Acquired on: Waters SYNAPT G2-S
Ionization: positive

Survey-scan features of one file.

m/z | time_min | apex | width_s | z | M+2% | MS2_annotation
843.528 | 8.74 | 3.1e3 | 39 | - | - |
609.378 | 8.74 | 3.0e3 | 65 | - | - |
215.144 | 8.74 | 2.2e3 | 30 | - | - |
235.154 | 8.74 | 1.8e3 | 39 | - | - |
665.424 | 8.81 | 9.6e4 | 18 | - | - |
548.351 | 8.81 | 6.3e4 | 13 | - | - |
760.484 | 8.81 | 3.2e4 | 18 | 1 | - |
782.498 | 8.81 | 2.8e4 | 25 | 1 | - |
662.946 | 8.81 | 2.7e4 | 25 | - | - |
547.357 | 8.81 | 2.1e4 | 18 | - | - |
593.036 | 8.81 | 1.5e4 | 25 | - | - |
607.711 | 8.81 | 1.2e4 | 21 | - | - |
758.006 | 8.81 | 1.1e4 | 30 | - | - |
780.017 | 8.81 | 9.2e3 | 21 | 2 | - |
591.381 | 8.81 | 6.5e3 | 39 | - | - |
674.415 | 8.81 | 6.0e3 | 21 | - | - |
656.403 | 8.81 | 3.5e3 | 25 | 3 | - |
124.965 | 8.81 | 2.7e3 | 126 | - | - |
496.340 | 8.89 | 7.3e6 | 18 | 1 | - | LPC 16:0, C24H50NO7P [M+H]+
518.320 | 8.89 | 1.1e6 | 18 | 1 | - | C24H50NNaO7P+
478.328 | 8.89 | 2.8e5 | 21 | - | - |
184.074 | 8.89 | 1.2e5 | 18 | - | - | C5H15NO4P+
104.107 | 8.89 | 1.0e5 | 18 | - | - |
738.471 | 8.89 | 2.3e4 | 23 | 2 | - |
644.414 | 8.89 | 1.6e4 | 21 | - | - |
599.385 | 8.95 | 8.3e4 | 13 | 2 | - |
694.445 | 8.95 | 7.0e4 | 13 | 2 | - |
621.397 | 8.95 | 7.0e4 | 18 | 2 | - |
716.458 | 8.95 | 4.8e4 | 26 | 2 | - |
526.338 | 8.95 | 3.6e4 | 18 | - | - |
691.966 | 8.95 | 2.4e4 | 13 | 2 | - |
789.504 | 8.95 | 2.2e4 | 16 | - | - |
534.331 | 8.95 | 2.1e4 | 26 | - | - |
713.979 | 8.95 | 1.8e4 | 26 | - | - |
317.209 | 8.95 | 1.8e4 | 14 | - | - |
811.518 | 8.95 | 1.7e4 | 16 | - | - |
597.374 | 8.95 | 1.1e4 | 25 | - | - |
724.445 | 8.95 | 1.0e4 | 21 | 1 | - |
727.992 | 8.95 | 1.0e4 | 35 | - | - |
735.992 | 8.95 | 9.7e3 | 26 | - | - |
706.480 | 8.95 | 8.9e3 | 34 | - | - |
626.724 | 8.95 | 7.8e3 | 21 | - | - |
675.419 | 8.95 | 5.4e3 | 39 | - | - |
809.540 | 8.95 | 5.3e3 | 30 | - | - |
713.442 | 8.95 | 4.8e3 | 30 | - | - |
669.429 | 8.95 | 3.8e3 | 25 | - | - |
103.076 | 8.95 | 2.6e3 | 72 | - | - |
522.354 | 9.04 | 4.4e6 | 16 | 1 | - | LPC 18:1, C26H52NO7P [M+H]+
544.336 | 9.04 | 5.3e5 | 16 | - | - | C26H52NO7P [M+Na]+
672.432 | 9.04 | 4.9e4 | 13 | - | - |
577.372 | 9.04 | 3.9e4 | 13 | - | - |
767.491 | 9.04 | 2.8e4 | 16 | 2 | - |
669.953 | 9.04 | 2.1e4 | 25 | - | - |
765.517 | 9.04 | 1.2e4 | 27 | - | - |
650.418 | 9.10 | 5.7e4 | 27 | - | - |
628.406 | 9.10 | 5.5e4 | 13 | 2 | - |
723.465 | 9.10 | 4.1e4 | 13 | 2 | - |
745.478 | 9.10 | 3.2e4 | 18 | 1 | - |
625.927 | 9.10 | 1.8e4 | 13 | - | - |
818.526 | 9.10 | 1.4e4 | 13 | 2 | - |
648.442 | 9.10 | 1.3e4 | 21 | - | - |
743.000 | 9.10 | 1.3e4 | 27 | - | - |
734.996 | 9.10 | 9.5e3 | 13 | - | - |
563.345 | 9.10 | 9.3e3 | 13 | - | - |
658.908 | 9.10 | 8.9e3 | 21 | - | - |
631.394 | 9.10 | 7.0e3 | 13 | - | - |
757.013 | 9.10 | 6.9e3 | 30 | - | - |
678.437 | 9.10 | 4.0e3 | 18 | - | - |
701.452 | 9.16 | 4.7e4 | 13 | 1 | - |
815.511 | 9.16 | 4.2e4 | 13 | 1 | - |
698.974 | 9.16 | 1.8e4 | 25 | 2 | - |
796.511 | 9.16 | 1.7e4 | 13 | - | - |
720.987 | 9.16 | 1.5e4 | 27 | 2 | - |
636.396 | 9.16 | 1.3e4 | 30 | - | - |
710.440 | 9.16 | 7.8e3 | 48 | - | - |
794.032 | 9.16 | 7.3e3 | 25 | - | - |
837.548 | 9.16 | 5.2e3 | 55 | - | - |
732.452 | 9.16 | 3.5e3 | 21 | - | - |
249.169 | 9.16 | 2.1e3 | 64 | - | - |
640.410 | 9.25 | 3.4e5 | 14 | - | - |
727.459 | 9.25 | 2.8e5 | 18 | 1 | 10 |
684.436 | 9.25 | 2.7e5 | 18 | - | - |
596.384 | 9.25 | 1.4e5 | 14 | - | - |
771.485 | 9.25 | 5.6e4 | 18 | 1 | 14 |
679.439 | 9.25 | 3.1e4 | 21 | - | - |
705.475 | 9.25 | 2.4e4 | 30 | - | - |
774.499 | 9.25 | 1.7e4 | 14 | 1 | - |
662.452 | 9.25 | 1.2e4 | 35 | - | - |
665.411 | 9.25 | 9.5e3 | 47 | 1 | - |
677.462 | 9.25 | 9.1e3 | 16 | - | - |
847.543 | 9.25 | 8.6e3 | 64 | - | - |
772.018 | 9.25 | 7.2e3 | 34 | - | - |
792.552 | 9.25 | 3.1e3 | 64 | - | - |
507.328 | 9.31 | 6.9e5 | 18 | - | - |
463.302 | 9.31 | 4.9e5 | 25 | 1 | - |
551.355 | 9.31 | 4.3e5 | 14 | - | - |
657.426 | 9.31 | 3.3e4 | 18 | - | - |
635.413 | 9.31 | 2.8e4 | 25 | - | - |
730.472 | 9.31 | 2.4e4 | 18 | - | - |
752.487 | 9.31 | 2.1e4 | 18 | - | - |
